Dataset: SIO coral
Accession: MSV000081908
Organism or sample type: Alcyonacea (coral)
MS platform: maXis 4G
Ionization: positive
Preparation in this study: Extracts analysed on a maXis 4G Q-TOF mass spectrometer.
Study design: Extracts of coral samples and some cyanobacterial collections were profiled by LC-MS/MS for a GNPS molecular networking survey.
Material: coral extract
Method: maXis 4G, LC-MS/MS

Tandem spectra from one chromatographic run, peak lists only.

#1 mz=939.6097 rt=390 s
<peaks>
222.1472[0.63]
223.1509[0.11]
323.2306[0.05]
324.2304[0.05]
335.2318[1.00]
336.2340[0.23]
437.3166[0.06]
481.2997[0.04]
483.3172[0.12]
546.3677[0.04]
605.3701[0.04]
658.4559[0.06]
660.4555[0.05]
719.4449[0.05]
</peaks>

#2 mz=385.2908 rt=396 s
<peaks>
151.1478[0.08]
383.3474[0.07]
385.2911[1.00]
</peaks>

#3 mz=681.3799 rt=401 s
<peaks>
164.1064[0.07]
209.0862[0.06]
248.1286[0.08]
251.1221[0.05]
276.1282[0.06]
279.1568[0.08]
351.2478[0.15]
394.1118[0.06]
403.2290[0.09]
425.2139[0.29]
426.2147[0.09]
471.7447[0.05]
507.2945[0.15]
517.2230[0.09]
606.1235[0.07]
681.3825[1.00]
</peaks>

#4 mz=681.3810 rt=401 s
<peaks>
156.1028[0.03]
164.1101[0.04]
215.0997[0.05]
248.1296[0.07]
251.1238[0.09]
279.1259[0.04]
279.1565[0.15]
280.1568[0.05]
351.2518[0.09]
352.2487[0.06]
403.2192[0.05]
425.2146[0.41]
426.2151[0.13]
427.2260[0.06]
439.2421[0.03]
505.2338[0.03]
507.2964[0.08]
508.2075[0.03]
508.2936[0.04]
530.3275[0.03]
679.4143[0.03]
681.3815[1.00]
</peaks>

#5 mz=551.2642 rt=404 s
<peaks>
124.9971[0.04]
133.1065[0.06]
334.1685[0.06]
445.1970[0.06]
449.2374[0.04]
450.2384[0.05]
451.2544[0.04]
452.2603[0.04]
461.2392[0.06]
462.2294[0.05]
463.2210[0.07]
479.2739[0.04]
504.3644[0.09]
522.2225[0.08]
523.2751[0.24]
525.2832[0.05]
533.2545[0.20]
534.2527[0.13]
536.3903[0.11]
548.3534[0.05]
549.2780[0.04]
551.2629[1.00]
</peaks>

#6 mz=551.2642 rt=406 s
<peaks>
184.0702[0.05]
421.2314[0.04]
422.2021[0.04]
436.2168[0.03]
447.1360[0.04]
461.2293[0.14]
462.2315[0.06]
463.2146[0.10]
464.2218[0.04]
474.2393[0.03]
480.2424[0.03]
491.2299[0.03]
493.2385[0.04]
505.2619[0.06]
509.2759[0.03]
517.3658[0.05]
522.2290[0.04]
523.2704[0.07]
524.2681[0.04]
533.2583[0.12]
549.2039[0.03]
551.2638[1.00]
</peaks>

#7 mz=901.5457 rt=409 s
<peaks>
100.1119[0.23]
120.0813[0.10]
134.0948[0.10]
142.0844[0.05]
213.1976[0.05]
248.1631[0.20]
276.1577[0.16]
290.1289[0.07]
340.2578[0.09]
343.1992[0.10]
344.2120[0.04]
403.2581[1.00]
404.2622[0.16]
545.2219[0.04]
605.2318[0.04]
606.2383[0.04]
629.3834[0.10]
630.3864[0.04]
776.4948[0.33]
777.4955[0.12]
</peaks>

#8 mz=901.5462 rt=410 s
<peaks>
100.1134[0.41]
134.0971[0.17]
212.1787[0.08]
244.1297[0.11]
248.1585[0.13]
249.1598[0.11]
276.1597[0.30]
290.1310[0.18]
340.2549[0.15]
343.2056[0.08]
403.2585[1.00]
404.2566[0.22]
404.2935[0.09]
501.3441[0.10]
516.3444[0.10]
545.2200[0.10]
605.2381[0.34]
606.2353[0.16]
623.2532[0.11]
629.3873[0.13]
776.4925[0.32]
777.5043[0.16]
</peaks>

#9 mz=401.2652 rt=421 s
<peaks>
109.0414[0.08]
129.0608[0.06]
147.1193[0.05]
200.1364[0.08]
355.1781[0.09]
399.1447[0.08]
399.3062[0.43]
401.2654[1.00]
</peaks>

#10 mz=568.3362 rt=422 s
<peaks>
239.0859[0.05]
268.1498[0.06]
272.1299[0.08]
280.1713[0.06]
282.1326[0.07]
313.2715[0.04]
322.1601[0.09]
348.1762[1.00]
349.1824[0.17]
350.1828[0.06]
444.2476[0.06]
450.6717[0.06]
500.3355[0.16]
516.3942[0.06]
530.3306[0.05]
532.3601[0.20]
533.3705[0.06]
534.3680[0.04]
555.2856[0.07]
566.3091[0.05]
568.3353[0.30]
</peaks>

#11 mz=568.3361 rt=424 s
<peaks>
136.0728[0.04]
150.0872[0.05]
210.1080[0.05]
274.1375[0.05]
346.2031[0.05]
348.1762[1.00]
349.1794[0.14]
500.3293[0.10]
514.3458[0.09]
532.3603[0.20]
533.3607[0.09]
568.3383[0.32]
</peaks>

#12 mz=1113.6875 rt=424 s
<peaks>
212.1243[0.09]
293.1570[0.25]
294.1607[0.09]
308.1474[0.14]
320.1794[0.10]
348.1758[1.00]
349.1790[0.17]
514.3475[0.21]
516.3634[0.13]
528.3630[0.10]
532.3600[0.30]
533.3625[0.19]
552.3461[0.15]
554.3357[0.10]
566.3582[0.09]
568.2503[0.17]
568.3329[0.99]
569.3474[0.47]
570.3345[0.31]
571.3397[0.10]
582.3507[0.13]
584.3362[0.10]
</peaks>

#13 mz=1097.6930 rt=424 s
<peaks>
277.1667[0.24]
278.1656[0.08]
293.1580[0.33]
348.1740[0.42]
349.1785[0.08]
428.3069[0.10]
514.3853[0.96]
515.3904[0.53]
516.3675[0.21]
532.3583[0.20]
550.2601[0.08]
550.3621[1.00]
551.3663[0.25]
552.3483[0.45]
553.3493[0.18]
554.3404[0.20]
566.3446[0.08]
568.3365[0.36]
569.2584[0.10]
569.3380[0.12]
570.3345[0.13]
571.3419[0.12]
</peaks>

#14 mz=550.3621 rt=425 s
<peaks>
109.1038[0.05]
277.1602[0.08]
299.1942[0.04]
428.3102[0.47]
429.3156[0.21]
456.3100[0.08]
473.3197[0.05]
514.3860[1.00]
515.3889[0.37]
516.3823[0.07]
529.3466[0.05]
530.3428[0.06]
550.3621[0.75]
</peaks>

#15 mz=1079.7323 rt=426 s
<peaks>
428.3121[0.07]
514.3861[1.00]
515.3892[0.38]
516.3897[0.08]
550.3626[0.85]
551.3658[0.26]
552.3591[0.38]
553.3643[0.11]
</peaks>

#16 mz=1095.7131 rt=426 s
<peaks>
236.1242[0.09]
293.1595[0.53]
294.1626[0.09]
348.1782[0.07]
428.3227[0.08]
429.3176[0.08]
514.3844[1.00]
515.3902[0.30]
516.3904[0.06]
530.3776[0.08]
532.3566[0.19]
550.3626[0.83]
551.3645[0.20]
552.3588[0.22]
553.3580[0.08]
563.3181[0.07]
567.3550[0.07]
568.2786[0.07]
568.3376[0.61]
569.3411[0.30]
570.3356[0.17]
571.3318[0.07]
</peaks>

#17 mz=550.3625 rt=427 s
<peaks>
428.3111[0.56]
429.3144[0.17]
514.3857[1.00]
515.3896[0.40]
516.3890[0.08]
530.3449[0.05]
548.3522[0.04]
550.3617[0.81]
</peaks>

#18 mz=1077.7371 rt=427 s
<peaks>
514.3849[1.00]
515.3870[0.37]
516.3908[0.07]
550.3626[0.87]
551.3641[0.25]
552.3594[0.27]
553.3602[0.06]
</peaks>

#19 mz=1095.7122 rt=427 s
<peaks>
210.1088[0.09]
293.1580[0.93]
294.1656[0.12]
310.1689[0.09]
428.3126[0.15]
514.3838[1.00]
515.3880[0.54]
516.3889[0.09]
532.2971[0.08]
532.3564[0.44]
533.3660[0.11]
550.3612[0.66]
551.3637[0.28]
552.3539[0.42]
553.3676[0.08]
563.3065[0.10]
566.3405[0.09]
568.3356[0.84]
569.3392[0.27]
570.3342[0.31]
571.3461[0.12]
647.3888[0.08]
</peaks>

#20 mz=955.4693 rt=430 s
<peaks>
370.2502[0.71]
371.2525[0.16]
372.2468[0.19]
373.2499[0.05]
452.2530[0.93]
453.2559[0.22]
454.2499[0.25]
455.2520[0.07]
488.2295[1.00]
489.2331[0.24]
490.2277[0.65]
491.2282[0.12]
492.2236[0.08]
</peaks>

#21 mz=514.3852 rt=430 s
<peaks>
188.1014[0.05]
224.1638[0.05]
285.1741[0.04]
303.1811[0.06]
321.1906[0.04]
343.2249[0.06]
354.7199[0.05]
428.3115[0.41]
429.3157[0.11]
514.3859[1.00]
</peaks>

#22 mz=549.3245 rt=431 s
<peaks>
109.0677[0.09]
137.0618[0.15]
161.0947[0.08]
193.1230[0.19]
208.1386[0.10]
298.2033[0.09]
384.7291[0.10]
398.7295[0.46]
398.8860[0.10]
399.2314[0.30]
428.2264[0.08]
428.3183[0.11]
456.3188[0.08]
514.3860[0.21]
523.2653[0.08]
528.3082[0.07]
528.3465[0.16]
529.3492[0.10]
530.3416[0.14]
533.2515[0.17]
534.2495[0.08]
549.3235[1.00]
</peaks>

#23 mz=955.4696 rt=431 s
<peaks>
204.0829[0.05]
334.2755[0.07]
370.2504[0.92]
371.2552[0.35]
372.2446[0.35]
373.2511[0.07]
406.2267[0.07]
408.2236[0.08]
416.2724[0.07]
452.1946[0.09]
452.2532[1.00]
453.2575[0.22]
454.2515[0.38]
455.2563[0.05]
456.2468[0.05]
468.2365[0.06]
488.2305[0.72]
489.2334[0.21]
490.2272[0.74]
491.2298[0.21]
492.2235[0.14]
549.8275[0.05]
</peaks>

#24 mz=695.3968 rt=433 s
<peaks>
198.1297[0.02]
265.1432[0.04]
279.1551[0.11]
280.1577[0.03]
439.2292[0.40]
440.2311[0.08]
441.2360[0.03]
521.3047[0.03]
522.3136[0.02]
533.2286[0.02]
651.3997[0.02]
695.3967[1.00]
</peaks>

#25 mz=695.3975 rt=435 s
<peaks>
265.1387[0.03]
279.1555[0.08]
395.2373[0.01]
439.2288[0.28]
440.2334[0.08]
441.2348[0.01]
521.3072[0.05]
522.3079[0.01]
695.3972[1.00]
</peaks>

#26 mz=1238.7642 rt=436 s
<peaks>
206.1125[0.09]
214.1410[0.06]
291.1806[0.84]
292.1829[0.17]
308.1778[0.08]
320.1813[0.07]
342.2147[0.06]
346.2000[0.15]
512.3656[0.09]
514.3387[0.07]
530.3789[0.37]
531.3836[0.14]
544.3816[0.06]
564.3480[0.09]
565.3575[0.09]
566.3578[1.00]
567.3591[0.39]
568.3492[0.47]
569.3619[0.16]
695.3946[0.90]
696.3968[0.52]
697.4049[0.16]
</peaks>

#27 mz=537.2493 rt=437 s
<peaks>
176.1062[0.05]
217.0680[0.07]
297.2001[0.05]
408.3998[0.06]
409.2426[0.07]
421.1750[0.05]
422.2468[0.05]
435.1804[0.07]
435.2150[0.10]
436.2249[0.18]
437.2321[0.12]
449.1953[0.15]
463.2107[0.08]
473.2121[0.05]
481.2093[0.07]
481.2563[0.06]
491.2343[0.07]
504.3788[0.05]
508.2113[0.10]
509.2522[0.34]
510.2580[0.21]
537.2474[1.00]
</peaks>

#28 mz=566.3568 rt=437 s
<peaks>
152.0740[0.06]
220.1284[0.14]
260.1234[0.85]
261.1292[0.17]
278.1688[0.09]
291.1793[0.24]
292.1777[0.12]
320.1814[0.11]
346.1984[1.00]
347.1999[0.24]
348.2063[0.08]
412.2755[0.06]
428.3085[0.07]
442.2903[0.08]
444.3029[0.10]
498.3565[0.07]
499.3554[0.08]
530.3781[0.59]
532.3869[0.07]
563.3181[0.09]
564.2578[0.10]
566.3572[0.79]
</peaks>

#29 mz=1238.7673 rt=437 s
<peaks>
291.1790[0.06]
346.1968[0.40]
347.2013[0.11]
512.3688[0.08]
530.3796[0.24]
531.3839[0.07]
566.3555[0.67]
567.3607[0.24]
568.3561[0.22]
569.3543[0.04]
695.3964[1.00]
696.4003[0.37]
697.4030[0.07]
1238.7668[0.09]
</peaks>

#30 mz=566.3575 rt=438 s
<peaks>
260.1247[0.50]
261.1269[0.09]
346.1979[1.00]
347.2013[0.22]
412.2794[0.06]
498.3540[0.06]
513.3660[0.05]
530.3799[0.31]
531.3837[0.08]
566.3580[0.47]
</peaks>

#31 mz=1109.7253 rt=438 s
<peaks>
346.1976[0.73]
347.2016[0.14]
512.3707[0.08]
513.3726[0.04]
530.3817[0.29]
531.3827[0.11]
566.3577[1.00]
567.3596[0.23]
568.3547[0.21]
569.3564[0.08]
</peaks>

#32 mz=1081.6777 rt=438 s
<peaks>
170.1504[0.07]
323.2117[0.12]
346.1983[0.13]
492.3583[0.12]
514.3860[0.62]
515.3918[0.17]
533.3572[0.07]
535.3543[0.09]
537.2487[0.23]
538.2461[0.17]
544.3788[0.23]
550.3607[0.58]
551.2629[1.00]
551.3656[0.36]
552.2675[0.23]
552.3589[0.28]
553.2679[0.16]
553.3611[0.11]
566.3525[0.09]
567.3733[0.07]
1079.6588[0.10]
1081.6796[0.97]
</peaks>

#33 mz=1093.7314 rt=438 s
<peaks>
297.1953[0.05]
346.1979[0.11]
347.2013[0.05]
492.3604[0.05]
494.3550[0.09]
495.3578[0.04]
514.3862[0.54]
515.3884[0.17]
530.3792[0.08]
544.3735[0.12]
545.3777[0.10]
546.3730[0.17]
547.3774[0.08]
550.3630[0.54]
551.2650[1.00]
551.3653[0.19]
552.2678[0.30]
552.3603[0.17]
553.2680[0.08]
566.3566[0.18]
567.3577[0.06]
568.3536[0.07]
</peaks>

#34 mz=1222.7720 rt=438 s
<peaks>
297.2000[0.08]
358.2264[0.07]
455.0110[0.07]
492.3601[0.10]
493.3643[0.08]
514.3058[0.06]
514.3851[0.49]
515.3885[0.52]
545.3751[0.08]
546.3745[0.07]
547.3115[0.07]
550.3616[1.00]
551.2661[0.48]
551.3689[0.36]
552.2674[0.16]
552.3580[0.29]
553.2888[0.08]
553.3555[0.09]
695.3951[0.59]
696.3985[0.18]
697.3959[0.15]
1222.7594[0.12]
</peaks>

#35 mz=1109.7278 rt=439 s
<peaks>
346.1985[0.77]
347.2009[0.14]
512.3704[0.09]
530.3802[0.31]
531.3845[0.10]
564.3399[0.06]
566.3570[1.00]
567.3604[0.27]
568.3563[0.26]
569.3581[0.07]
</peaks>

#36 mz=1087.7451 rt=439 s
<peaks>
119.0851[0.05]
153.1259[0.05]
170.1521[0.13]
297.1980[0.21]
298.2000[0.11]
299.1950[0.06]
323.2137[0.12]
324.2172[0.05]
357.2201[0.05]
456.3801[0.06]
458.3027[0.08]
492.3586[0.51]
493.3610[0.22]
494.3573[0.11]
495.3644[0.06]
514.3853[0.05]
526.3658[0.09]
528.3616[0.07]
544.3743[1.00]
545.3790[0.32]
546.3734[0.38]
547.3779[0.10]
</peaks>

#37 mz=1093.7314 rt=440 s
<peaks>
170.1542[0.10]
297.1981[0.11]
299.1943[0.10]
346.1988[0.29]
492.3604[0.15]
494.3588[0.11]
513.3754[0.09]
514.3845[0.92]
515.3886[0.32]
530.3829[0.12]
544.3747[0.24]
545.3807[0.20]
546.3724[0.29]
547.3740[0.13]
549.2465[0.13]
550.3632[0.81]
551.2650[1.00]
551.3638[0.19]
552.2689[0.33]
552.3602[0.28]
566.3555[0.28]
568.3550[0.10]
</peaks>

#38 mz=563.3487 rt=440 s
<peaks>
260.1254[0.17]
278.1731[0.04]
346.1980[1.00]
347.1987[0.13]
442.2915[0.08]
498.3565[0.09]
512.3685[0.05]
527.3776[0.05]
527.8736[0.04]
528.3691[0.08]
530.3808[0.15]
</peaks>

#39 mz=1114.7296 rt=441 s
<peaks>
291.1786[0.13]
320.1852[0.12]
346.1973[1.00]
347.1978[0.16]
426.3073[0.12]
444.2632[0.18]
512.3702[0.22]
513.3748[0.12]
514.3866[0.12]
530.3818[0.59]
531.3884[0.29]
532.3578[0.13]
550.3573[0.10]
566.3557[0.67]
567.3587[0.23]
568.3577[0.53]
569.3588[0.25]
570.3759[0.11]
571.2697[0.26]
571.3268[0.10]
572.2799[0.12]
1112.7513[0.11]
</peaks>

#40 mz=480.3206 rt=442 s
<peaks>
165.1310[0.11]
223.0601[0.06]
224.1671[0.07]
370.2408[0.06]
384.2549[0.08]
394.1987[0.09]
444.3443[1.00]
444.4064[0.11]
445.3452[0.21]
446.3376[0.08]
480.3188[0.24]
</peaks>

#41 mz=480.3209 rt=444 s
<peaks>
444.2790[0.05]
444.3441[1.00]
445.3455[0.32]
446.3452[0.10]
480.3204[0.25]
</peaks>

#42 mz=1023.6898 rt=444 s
<peaks>
291.1797[1.00]
292.1813[0.13]
346.2003[0.05]
404.2096[0.06]
406.2070[0.04]
444.3446[0.21]
445.3461[0.07]
480.3192[0.13]
481.3233[0.07]
486.2147[0.12]
488.2129[0.06]
522.1897[0.12]
523.1923[0.06]
524.1879[0.13]
530.3801[0.23]
531.3828[0.08]
566.3573[0.86]
567.3604[0.29]
568.3543[0.25]
569.3602[0.09]
695.3962[0.10]
</peaks>

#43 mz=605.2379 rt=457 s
<peaks>
461.2235[0.11]
475.2092[0.44]
476.2161[0.29]
478.2372[0.14]
491.2109[0.11]
499.2127[0.13]
501.2203[0.13]
502.2334[0.33]
503.2421[0.29]
515.2385[0.17]
531.2426[0.16]
534.2154[0.17]
545.2180[0.20]
546.2178[0.13]
547.2308[1.00]
548.2403[0.56]
549.2452[0.23]
550.2535[0.17]
559.2346[0.17]
577.2490[0.11]
603.2237[0.17]
605.2402[0.53]
</peaks>

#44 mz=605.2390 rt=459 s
<peaks>
305.2505[0.13]
475.2108[0.49]
476.2174[0.18]
477.2280[0.16]
478.2344[0.17]
487.2110[0.14]
489.2235[0.13]
498.2023[0.14]
499.2102[0.27]
500.2122[0.22]
502.2344[0.38]
503.2416[0.25]
527.2029[0.19]
531.2439[0.16]
545.2254[0.13]
547.2328[1.00]
548.2363[0.64]
549.2443[0.18]
550.2587[0.19]
559.2430[0.14]
603.2210[0.72]
605.2303[0.60]
</peaks>

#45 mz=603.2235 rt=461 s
<peaks>
305.2438[0.09]
361.2030[0.12]
471.2112[0.07]
474.2298[0.08]
475.2152[0.14]
482.2150[0.09]
484.1852[0.09]
485.1991[0.14]
488.2302[0.07]
490.2176[0.09]
498.1571[0.08]
498.2101[0.30]
499.2144[0.27]
500.2170[0.18]
501.2223[0.19]
502.2374[0.20]
527.2014[0.25]
528.2140[0.07]
529.2245[0.14]
547.2294[0.09]
548.2360[0.09]
603.2225[1.00]
</peaks>

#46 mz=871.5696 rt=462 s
<peaks>
336.2430[0.04]
336.2903[0.46]
337.2908[0.18]
372.2665[0.30]
373.2701[0.23]
374.2648[0.18]
385.1725[0.06]
404.3116[0.36]
405.3206[0.05]
418.2889[0.43]
419.2944[0.14]
440.2892[0.13]
441.2904[0.05]
442.2830[0.05]
454.2676[1.00]
455.2715[0.17]
456.2249[0.04]
456.2704[0.38]
457.2738[0.13]
723.1477[0.06]
</peaks>

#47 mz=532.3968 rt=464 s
<peaks>
123.0479[0.05]
208.1308[0.07]
210.1416[0.06]
234.1074[0.06]
260.1259[0.68]
261.1262[0.17]
278.1680[0.09]
291.1802[0.07]
302.1639[0.06]
344.2161[0.06]
346.1985[1.00]
346.2559[0.05]
347.2036[0.31]
348.2007[0.07]
400.3130[0.05]
414.2963[0.07]
494.3565[0.09]
500.3749[0.12]
512.3685[0.08]
514.3864[0.18]
515.4032[0.05]
532.3968[0.73]
</peaks>

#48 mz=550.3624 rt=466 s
<peaks>
120.0770[0.06]
150.0630[0.08]
164.0672[0.07]
222.1127[0.07]
312.1949[0.06]
428.3120[1.00]
429.3155[0.32]
430.3175[0.10]
461.1611[0.06]
461.2260[0.18]
512.3701[0.12]
513.3748[0.11]
514.2707[0.10]
514.3874[0.96]
515.3892[0.16]
516.3593[0.08]
516.3954[0.09]
533.2558[0.19]
534.2700[0.10]
548.3533[0.17]
548.8159[0.06]
550.3610[0.81]
</peaks>

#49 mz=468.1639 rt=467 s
<peaks>
121.0997[0.05]
152.0549[0.14]
153.0595[0.28]
166.0700[0.15]
182.0633[0.05]
336.1511[0.13]
337.1591[0.05]
358.2172[0.08]
378.1984[1.00]
379.2045[0.21]
380.1973[0.26]
381.2001[0.07]
414.1766[0.54]
415.1814[0.13]
416.1747[0.35]
418.1726[0.06]
430.1685[0.05]
432.1865[0.28]
433.1894[0.08]
434.1859[0.11]
466.1508[0.05]
468.1652[0.57]
</peaks>

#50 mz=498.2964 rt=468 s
<peaks>
105.0671[0.08]
121.1004[0.08]
165.0745[0.08]
198.1381[0.10]
265.1967[0.09]
307.2913[0.05]
367.2433[0.08]
459.4000[0.10]
477.4079[0.06]
498.2954[1.00]
</peaks>

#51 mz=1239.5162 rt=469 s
<peaks>
537.2264[0.06]
555.2355[0.15]
556.2352[0.09]
581.2134[0.04]
587.2560[0.15]
588.2621[0.05]
609.2677[0.12]
610.2682[0.05]
613.2529[0.09]
631.2499[1.00]
632.1912[0.04]
632.2534[0.36]
633.2517[0.07]
1239.5216[0.13]
</peaks>

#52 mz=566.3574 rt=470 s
<peaks>
206.0793[0.31]
207.0800[0.07]
292.1513[1.00]
293.1538[0.25]
293.3633[0.04]
346.1938[0.06]
531.3823[0.04]
547.3276[0.04]
564.2521[0.07]
566.3598[0.30]
</peaks>

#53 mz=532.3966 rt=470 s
<peaks>
151.1161[0.10]
152.0814[0.11]
162.0870[0.10]
176.1024[0.09]
205.1049[0.20]
206.1126[0.18]
207.1098[0.09]
208.1268[0.14]
220.1252[0.12]
234.1115[0.14]
291.1795[1.00]
292.1862[0.27]
346.1998[0.19]
494.3486[0.17]
501.3768[0.10]
511.3754[0.10]
512.3677[0.16]
513.3173[0.10]
514.3768[0.10]
530.3242[0.20]
530.3774[0.09]
532.3951[0.92]
</peaks>

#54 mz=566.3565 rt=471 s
<peaks>
206.0798[0.38]
207.0808[0.08]
292.1504[1.00]
293.1535[0.13]
294.1586[0.06]
531.3787[0.04]
548.3415[0.06]
566.3572[0.19]
</peaks>

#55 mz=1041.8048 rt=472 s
<peaks>
151.0720[0.09]
209.1265[0.08]
220.1275[0.09]
290.1748[0.10]
291.1813[1.00]
292.1841[0.24]
346.1977[0.09]
390.2675[0.15]
403.8293[0.09]
425.2646[0.13]
498.3072[0.20]
502.3895[0.08]
514.3903[0.17]
515.3877[0.09]
517.3724[0.09]
530.3229[0.93]
531.3253[0.31]
532.3357[0.12]
532.3960[0.98]
533.3978[0.43]
534.3646[0.29]
609.2537[0.09]
</peaks>

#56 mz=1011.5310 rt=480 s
<peaks>
362.3051[0.05]
398.2805[0.64]
399.2854[0.20]
400.2786[0.21]
401.2813[0.04]
444.3104[0.10]
480.2845[1.00]
481.2861[0.36]
482.2834[0.31]
483.2861[0.13]
516.2607[0.98]
517.2615[0.27]
518.2587[0.63]
519.2639[0.17]
520.2552[0.11]
</peaks>

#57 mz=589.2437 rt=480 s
<peaks>
322.0635[0.06]
446.2381[0.05]
456.1964[0.06]
470.2007[0.05]
472.2232[0.08]
485.2343[0.15]
486.2323[0.12]
487.2429[0.15]
500.2080[0.05]
501.2151[0.05]
502.2239[0.06]
513.2286[0.10]
519.2717[0.09]
529.1631[0.06]
529.2224[0.20]
530.2242[0.19]
531.2378[0.12]
556.4593[0.06]
562.2542[0.04]
587.3119[0.06]
587.3988[0.06]
589.2436[1.00]
</peaks>

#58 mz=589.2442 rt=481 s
<peaks>
334.1947[0.06]
443.2263[0.07]
457.1947[0.07]
463.2339[0.06]
470.2086[0.08]
472.2259[0.12]
473.2210[0.06]
485.2282[0.17]
487.2115[0.09]
487.2434[0.09]
488.2699[0.08]
490.2334[0.08]
501.2235[0.07]
513.2253[0.07]
526.3708[0.06]
529.2189[0.26]
530.2292[0.24]
531.2344[0.08]
532.2421[0.11]
551.2713[0.07]
587.2687[0.06]
589.2419[1.00]
</peaks>

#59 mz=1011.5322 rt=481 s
<peaks>
362.3047[0.04]
398.2816[0.55]
399.2844[0.20]
400.2778[0.20]
401.2842[0.07]
436.2580[0.04]
444.3079[0.05]
480.2851[1.00]
481.2875[0.28]
482.2816[0.37]
483.2819[0.14]
516.2599[0.86]
517.2635[0.33]
518.2588[0.61]
519.2609[0.20]
520.2558[0.11]
522.3329[0.04]
</peaks>

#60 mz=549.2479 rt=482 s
<peaks>
135.0735[0.07]
143.1263[0.07]
328.1898[0.07]
334.0673[0.06]
410.3140[0.06]
422.4272[0.07]
428.3167[0.06]
436.2349[0.05]
449.2374[0.10]
462.2184[0.05]
476.2384[0.07]
496.3611[0.07]
505.2777[0.05]
512.3682[0.06]
514.3883[0.16]
515.3897[0.11]
520.1960[0.12]
521.2522[0.27]
522.1029[0.06]
522.2512[0.11]
533.2451[0.07]
549.2504[1.00]
</peaks>

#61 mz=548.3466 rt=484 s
<peaks>
88.8844[0.08]
126.0569[0.08]
162.0848[0.13]
258.1500[0.07]
273.1688[0.10]
288.1598[0.06]
328.1873[1.00]
329.1929[0.22]
428.3142[0.11]
434.7664[0.08]
477.2451[0.07]
480.3415[0.08]
494.3505[0.10]
495.3636[0.09]
509.8172[0.09]
512.3719[0.46]
513.3728[0.11]
514.3779[0.17]
521.2635[0.10]
522.2485[0.09]
531.2433[0.08]
548.3428[0.31]
</peaks>

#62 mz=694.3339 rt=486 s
<peaks>
131.0260[0.06]
131.0489[0.13]
241.1394[0.16]
242.1393[0.09]
306.1505[0.14]
307.1465[0.05]
328.1291[0.48]
329.1325[0.18]
344.1222[0.08]
389.1920[0.60]
390.1950[0.16]
476.1914[0.07]
614.3926[0.07]
694.3370[1.00]
</peaks>

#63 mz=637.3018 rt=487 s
<peaks>
448.1841[0.05]
477.2367[0.07]
477.2613[0.08]
522.2241[0.06]
531.2370[0.06]
532.2385[0.04]
533.2502[0.11]
536.2404[0.04]
550.2567[0.05]
551.2653[1.00]
552.2672[0.41]
553.2706[0.06]
559.2327[0.05]
620.2908[0.04]
637.3019[0.86]
</peaks>
